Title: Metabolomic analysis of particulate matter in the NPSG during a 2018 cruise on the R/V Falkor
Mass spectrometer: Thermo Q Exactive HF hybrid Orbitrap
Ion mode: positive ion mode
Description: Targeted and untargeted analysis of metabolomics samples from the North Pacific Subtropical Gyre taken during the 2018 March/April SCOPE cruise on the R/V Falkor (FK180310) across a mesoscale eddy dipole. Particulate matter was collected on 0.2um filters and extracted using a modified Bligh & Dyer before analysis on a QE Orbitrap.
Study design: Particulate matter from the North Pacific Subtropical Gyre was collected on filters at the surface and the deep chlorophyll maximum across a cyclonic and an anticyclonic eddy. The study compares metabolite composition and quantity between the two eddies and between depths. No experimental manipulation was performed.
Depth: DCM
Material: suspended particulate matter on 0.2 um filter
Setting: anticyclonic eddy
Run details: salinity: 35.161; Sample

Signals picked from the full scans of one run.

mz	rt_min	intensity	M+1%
142.002	12.08	4.0e4	-
244.191	12.08	4.0e4	-
434.239	12.08	3.1e4	-
96.958	12.10	4.0e4	-
410.239	12.10	4.0e4	-
220.154	12.10	2.9e4	-
274.201	12.12	2.7e4	-
278.212	12.12	2.7e4	-
239.985	12.13	8.5e4	-
219.989	12.13	6.3e4	-
167.068	12.13	5.2e4	-
122.105	12.13	3.1e4	-
450.270	12.13	2.9e4	-
348.238	12.13	2.6e4	-
83.086	12.15	3.3e4	-
140.079	12.15	2.7e4	-
64.017	12.18	7.6e4	-
142.123	12.18	3.3e4	-
184.097	12.18	3.2e4	-
313.044	12.18	2.8e4	-
329.159	12.18	2.6e4	-
127.098	12.19	3.8e4	-
233.980	12.19	2.6e4	-
237.112	12.21	3.7e4	-
103.087	12.21	3.5e4	-
226.144	12.21	3.4e4	-
222.149	12.21	3.4e4	-
153.102	12.21	3.4e4	-
337.205	12.21	3.3e4	-
286.165	12.21	2.9e4	-
299.185	12.21	2.8e4	-
221.154	12.21	2.7e4	-
231.983	12.22	8.6e4	-
373.093	12.22	4.0e4	-
357.191	12.22	3.6e4	-
225.123	12.22	3.4e4	-
260.186	12.22	3.2e4	-
279.159	12.22	3.1e4	-
125.020	12.22	3.1e4	-
173.993	12.22	3.1e4	-
227.091	12.22	2.8e4	-
253.965	12.24	4.3e4	-
310.186	12.24	3.8e4	-
422.239	12.24	3.2e4	-
161.133	12.24	3.0e4	-
240.123	12.25	2.7e4	-
221.023	12.28	7.6e4	-
143.011	12.28	3.6e4	-
71.050	12.28	2.8e4	-
107.050	12.28	2.8e4	-
232.191	12.30	3.5e4	-
360.238	12.33	3.7e4	-
62.982	12.33	3.2e4	-
303.959	12.35	4.1e4	-
199.042	12.36	2.0e5	-
165.064	12.36	5.5e4	-
336.326	12.36	3.8e4	-
249.185	12.36	3.3e4	-
397.973	12.36	3.1e4	-
278.212	12.36	2.7e4	-
357.099	12.38	6.4e4	-
186.944	12.38	5.3e4	-
279.159	12.38	4.2e4	-
408.259	12.38	4.0e4	-
308.207	12.38	3.9e4	-
138.055	12.38	3.5e4	-
228.160	12.38	3.5e4	-
110.105	12.38	3.0e4	-
193.086	12.38	2.7e4	-
237.987	12.39	1.9e5	-
102.022	12.39	1.5e5	-
95.050	12.39	8.3e4	-
236.953	12.39	6.5e4	-
200.042	12.39	5.6e4	-
116.119	12.39	4.1e4	-
331.175	12.39	3.6e4	-
140.079	12.39	3.3e4	-
270.012	12.39	3.1e4	-
88.051	12.39	2.9e4	-
122.105	12.39	2.9e4	-
223.987	12.41	5.3e4	-
190.957	12.41	3.5e4	-
83.086	12.41	3.5e4	-
267.977	12.41	3.4e4	-
244.935	12.41	3.1e4	-
271.008	12.41	2.9e4	-
184.097	12.41	2.8e4	-
128.954	12.42	5.5e4	-
346.186	12.42	3.1e4	-
101.985	12.44	3.1e4	-
98.097	12.44	2.6e4	-
422.239	12.46	2.9e4	-
197.081	12.46	2.8e4	-
167.118	12.46	2.6e4	-
120.973	12.47	1.0e5	-
195.975	12.47	6.1e4	-
124.004	12.47	5.9e4	-
330.191	12.47	4.0e4	-
127.098	12.47	3.3e4	-
96.089	12.47	3.3e4	-
272.186	12.47	3.2e4	-
341.104	12.47	3.2e4	-
327.180	12.47	3.2e4	-
226.144	12.47	3.1e4	-
159.117	12.47	2.9e4	-
271.190	12.47	2.7e4	-
143.067	12.49	4.8e4	-
153.033	12.49	2.7e4	-
233.915	12.50	9.0e4	-
199.006	12.50	4.0e4	-
218.103	12.50	3.6e4	-
138.099	12.50	3.6e4	-
226.107	12.52	3.6e4	-
317.160	12.52	2.5e4	-
154.948	12.53	2.7e4	-
318.155	12.55	3.6e4	-
286.165	12.55	3.4e4	-
216.123	12.55	3.4e4	-
98.995	12.57	3.2e4	-
198.008	12.58	3.4e4	-
290.269	12.58	3.1e4	-
88.040	12.58	3.1e4	-
161.133	12.58	3.0e4	-
75.100	12.60	3.7e4	-
222.149	12.60	3.4e4	-
221.117	12.60	3.3e4	-
236.149	12.61	3.2e4	-
157.122	12.61	3.2e4	-
411.989	12.63	1.1e5	-
125.020	12.63	4.6e4	-
335.189	12.63	3.5e4	-
88.051	12.63	3.2e4	-
177.055	12.63	2.7e4	-
139.087	12.64	3.6e4	-
354.099	12.64	3.6e4	-
337.205	12.64	3.5e4	-
390.249	12.64	3.4e4	-
376.197	12.67	3.7e4	-
103.051	12.67	3.1e4	-
256.264	12.67	3.1e4	-
227.091	12.70	3.3e4	-
138.100	12.70	3.2e4	-
330.191	12.70	3.0e4	-
153.102	12.70	3.0e4	-
100.113	12.72	6.3e4	-
297.050	12.72	4.2e4	-
278.212	12.72	3.6e4	-
93.041	12.72	3.3e4	-
199.181	12.72	3.1e4	-
220.154	12.72	2.8e4	-
313.044	12.73	3.0e4	-
450.270	12.73	3.0e4	-
103.087	12.75	3.8e4	-
237.112	12.75	3.8e4	-
346.186	12.75	3.3e4	-
117.103	12.75	3.2e4	-
225.123	12.75	3.2e4	-
118.035	12.77	1.2e5	-
235.913	12.77	7.8e4	-
143.030	12.77	5.4e4	-
143.055	12.77	3.7e4	-
249.185	12.77	3.5e4	-
157.980	12.77	2.9e4	-
89.060	12.77	2.5e4	-
418.244	12.78	3.5e4	-
243.159	12.80	3.3e4	-
344.207	12.80	3.0e4	-
151.035	12.81	1.7e5	-
180.045	12.81	1.4e5	-
157.029	12.81	5.1e4	-
152.047	12.81	3.9e4	-
152.082	12.81	3.6e4	-
140.107	12.81	3.2e4	-
259.154	12.81	2.7e4	-
369.051	12.83	1.0e5	-
183.113	12.83	3.4e4	-
96.045	12.84	3.9e4	-
142.123	12.86	3.7e4	-
88.040	12.86	3.3e4	-
62.982	12.86	3.0e4	-
101.026	12.87	1.3e5	-
115.123	12.87	7.1e4	-
216.123	12.87	3.6e4	-
304.212	12.87	3.4e4	-
282.970	12.89	7.7e4	-
223.945	12.89	4.9e4	-
241.943	12.89	3.9e4	-
224.979	12.90	2.0e5	-
242.977	12.90	5.9e4	-
93.041	12.90	3.0e4	-
271.190	12.90	2.8e4	-
142.939	12.92	6.1e4	-
348.967	12.92	4.8e4	-
290.269	12.92	2.9e4	-
185.154	12.95	4.1e4	-
267.123	12.95	3.4e4	-
339.345	12.97	2.0e5	-
396.914	12.97	1.2e5	-
130.159	12.97	8.1e4	-
175.112	12.97	4.4e4	-
